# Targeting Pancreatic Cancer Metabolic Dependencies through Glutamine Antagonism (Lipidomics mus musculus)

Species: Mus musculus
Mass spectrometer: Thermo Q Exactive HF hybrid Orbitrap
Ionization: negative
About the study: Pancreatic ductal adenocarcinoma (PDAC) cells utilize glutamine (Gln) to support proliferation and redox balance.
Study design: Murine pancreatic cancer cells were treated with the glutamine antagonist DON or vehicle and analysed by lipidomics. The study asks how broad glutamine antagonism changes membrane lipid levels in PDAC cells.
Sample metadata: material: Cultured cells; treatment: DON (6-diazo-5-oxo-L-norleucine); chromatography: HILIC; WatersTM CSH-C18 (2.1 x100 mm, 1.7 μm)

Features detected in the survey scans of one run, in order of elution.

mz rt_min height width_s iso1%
778.576 15.19 4.4e4 5 -
786.520 15.19 3.6e4 5 43
892.567 15.19 3.0e4 5 -
791.556 15.19 1.8e4 5 -
700.414 15.19 1.6e4 86 -
569.230 15.19 7.8e3 29 -
409.291 15.19 5.7e3 20 -
596.526 15.21 4.6e4 5 40
884.675 15.21 4.4e4 8 54
586.497 15.21 3.1e4 8 -
641.547 15.21 1.5e4 8 -
1004.726 15.23 5.1e4 5 -
609.510 15.23 1.5e4 11 -
682.583 15.23 1.3e4 9 -
680.511 15.23 9.3e3 8 -
582.530 15.23 6.0e3 25 -
797.655 15.26 5.6e4 5 62
713.594 15.26 4.7e4 7 51
666.560 15.26 4.3e4 5 -
932.625 15.26 3.6e4 4 50
667.563 15.26 3.3e4 10 -
1029.681 15.26 3.1e4 7 -
676.588 15.26 2.8e4 5 -
1038.673 15.26 2.6e4 4 -
1007.667 15.26 2.6e4 4 -
1103.685 15.26 2.2e4 4 -
1067.910 15.26 2.1e4 7 -
685.562 15.26 2.1e4 4 -
997.637 15.26 1.9e4 7 66
821.644 15.26 1.7e4 16 -
925.663 15.26 1.7e4 8 -
1024.657 15.26 1.6e4 8 -
839.598 15.26 1.5e4 6 -
1089.669 15.26 1.5e4 8 -
1015.631 15.26 1.5e4 6 -
637.418 15.26 1.4e4 8 -
641.446 15.26 1.3e4 18 -
887.685 15.26 1.1e4 10 -
664.589 15.26 1.1e4 8 -
841.570 15.26 1.0e4 18 -
391.426 15.26 1.0e4 59 -
737.594 15.26 1.0e4 14 -
905.606 15.26 9.6e3 8 -
893.680 15.26 8.7e3 21 -
560.442 15.26 7.9e3 28 -
1149.913 15.26 7.9e3 8 -
698.441 15.26 7.7e3 30 -
570.347 15.26 7.0e3 21 -
378.153 15.26 6.9e3 31 -
379.252 15.26 6.8e3 19 -
362.982 15.26 6.4e3 36 -
451.309 15.26 6.1e3 18 -
815.554 15.28 2.7e4 8 69
697.599 15.28 2.1e4 6 -
860.640 15.28 2.1e4 8 -
498.308 15.28 2.0e4 48 -
409.244 15.28 2.0e4 135 -
798.563 15.28 1.9e4 6 -
982.675 15.28 1.8e4 8 -
599.519 15.28 1.5e4 19 -
683.506 15.28 1.2e4 25 -
942.649 15.28 1.2e4 6 -
494.222 15.28 1.0e4 14 -
421.299 15.28 1.0e4 30 -
469.318 15.28 9.3e3 21 -
405.268 15.28 8.0e3 43 -
613.396 15.28 7.8e3 8 -
769.595 15.28 7.4e3 9 -
867.633 15.28 7.1e3 16 -
692.540 15.28 6.9e3 18 -
629.556 15.28 6.4e3 18 -
937.703 15.28 5.7e3 11 -
606.324 15.28 5.4e3 18 -
780.592 15.30 3.2e4 8 -
894.582 15.30 2.3e4 7 69
906.609 15.30 2.3e4 7 42
788.534 15.30 2.2e4 7 -
877.629 15.30 1.8e4 6 -
1012.657 15.30 1.7e4 8 59
565.439 15.30 1.6e4 9 -
772.486 15.30 1.5e4 26 -
886.654 15.30 1.5e4 7 71
905.634 15.30 1.4e4 4 -
916.639 15.30 1.2e4 8 -
391.150 15.30 1.1e4 71 -
683.423 15.30 1.0e4 19 -
727.483 15.30 9.3e3 82 -
801.604 15.30 9.0e3 34 -
861.669 15.30 8.0e3 10 -
534.409 15.30 7.9e3 35 -
586.327 15.30 7.4e3 19 -
731.441 15.30 6.8e3 15 -
897.707 15.33 5.2e4 7 52
673.541 15.33 2.4e4 4 -
663.516 15.33 2.0e4 11 69
596.546 15.33 1.5e4 17 -
760.621 15.33 5.3e3 15 -
713.573 15.35 4.3e4 7 51
613.506 15.35 2.7e4 4 36
838.595 15.35 2.1e4 12 -
926.687 15.35 2.0e4 7 -
706.527 15.37 4.5e4 5 -
393.295 15.37 2.6e4 12 -
523.256 15.37 6.3e3 58 -
373.010 15.39 3.1e4 175 -
409.405 15.39 2.7e4 22 32
766.377 15.39 1.6e4 7 -
682.511 15.39 1.2e4 17 -
769.352 15.39 9.4e3 8 -
659.547 15.39 8.7e3 14 -
657.504 15.42 2.7e4 6 -
894.621 15.42 1.0e4 6 -
390.001 15.42 6.1e3 7 -
872.640 15.44 5.7e4 7 51
798.602 15.44 3.3e4 10 47
1341.318 15.44 2.2e4 4 -
848.618 15.44 1.8e4 4 -
950.692 15.46 5.5e4 4 64
808.668 15.46 4.7e4 6 -
772.587 15.46 3.9e4 7 49
501.134 15.46 7.0e3 10 -
413.270 15.46 5.7e3 6 -
504.217 15.46 5.6e3 10 -
955.710 15.49 5.6e4 6 56
876.682 15.49 4.5e4 6 -
849.663 15.49 3.9e4 4 -
668.657 15.49 3.7e4 11 46
742.576 15.49 1.7e4 7 -
1037.711 15.49 1.6e4 8 -
695.594 15.49 1.6e4 8 60
569.230 15.49 1.1e4 91 -
1023.697 15.49 1.0e4 15 -
821.628 15.51 5.5e4 4 -
387.026 15.51 2.4e4 159 -
352.978 15.51 9.9e3 120 -
927.651 15.51 8.8e3 6 -
473.210 15.51 8.6e3 24 -
691.552 15.53 5.2e4 6 44
833.676 15.53 4.6e4 6 -
929.694 15.53 4.4e4 6 55
850.665 15.53 4.3e4 7 36
727.568 15.53 3.1e4 6 -
473.177 15.53 1.4e4 60 -
508.985 15.53 1.0e4 43 -
763.461 15.53 8.3e3 17 -
448.274 15.53 7.7e3 45 -
477.198 15.53 7.7e3 28 -
459.161 15.53 6.7e3 27 -
773.489 15.53 6.5e3 22 -
363.257 15.53 6.2e3 30 -
395.266 15.53 5.8e3 20 -
559.201 15.53 5.5e3 17 -
736.610 15.56 4.5e4 5 71
720.615 15.56 2.4e4 4 -
744.592 15.56 2.3e4 9 -
968.673 15.56 2.1e4 7 -
641.536 15.56 1.6e4 7 -
455.014 15.56 1.5e4 135 -
434.258 15.56 8.4e3 17 -
530.999 15.56 7.3e3 42 -
430.969 15.56 7.2e3 22 -
412.966 15.56 5.5e3 22 -
494.970 15.56 5.2e3 25 -
858.660 15.58 4.9e4 8 72
650.573 15.58 3.0e4 8 -
789.477 15.58 2.7e4 79 -
653.549 15.58 1.7e4 8 -
899.723 15.58 1.3e4 7 -
420.242 15.58 1.1e4 94 -
885.680 15.58 1.1e4 5 -
770.607 15.58 1.1e4 7 -
561.487 15.58 7.0e3 28 -
420.965 15.58 6.9e3 22 -
537.017 15.58 5.7e3 8 -
702.616 15.60 5.2e4 7 50
778.567 15.60 4.7e4 9 54
941.695 15.60 3.7e4 8 64
694.600 15.60 1.1e4 8 -
627.551 15.62 3.8e4 12 16
528.166 15.62 5.5e3 27 -
621.459 15.62 5.4e3 9 -
541.165 15.62 5.2e3 8 -
708.543 15.64 1.9e4 4 -
870.705 15.67 4.9e4 5 56
873.679 15.67 2.8e4 8 -
837.636 15.67 1.7e4 6 -
790.479 15.67 1.3e4 88 -
625.542 15.67 1.1e4 6 -
701.595 15.67 7.2e3 8 -
501.134 15.67 6.8e3 26 -
942.678 15.69 2.6e4 8 52
863.650 15.69 2.3e4 8 52
928.663 15.69 1.4e4 6 53
836.632 15.69 1.2e4 8 -
968.695 15.69 1.1e4 5 -
601.526 15.69 7.7e3 15 -
651.558 15.69 7.2e3 9 -
821.648 15.71 3.3e4 8 68
693.568 15.71 2.7e4 5 -
1413.338 15.71 2.5e4 4 118
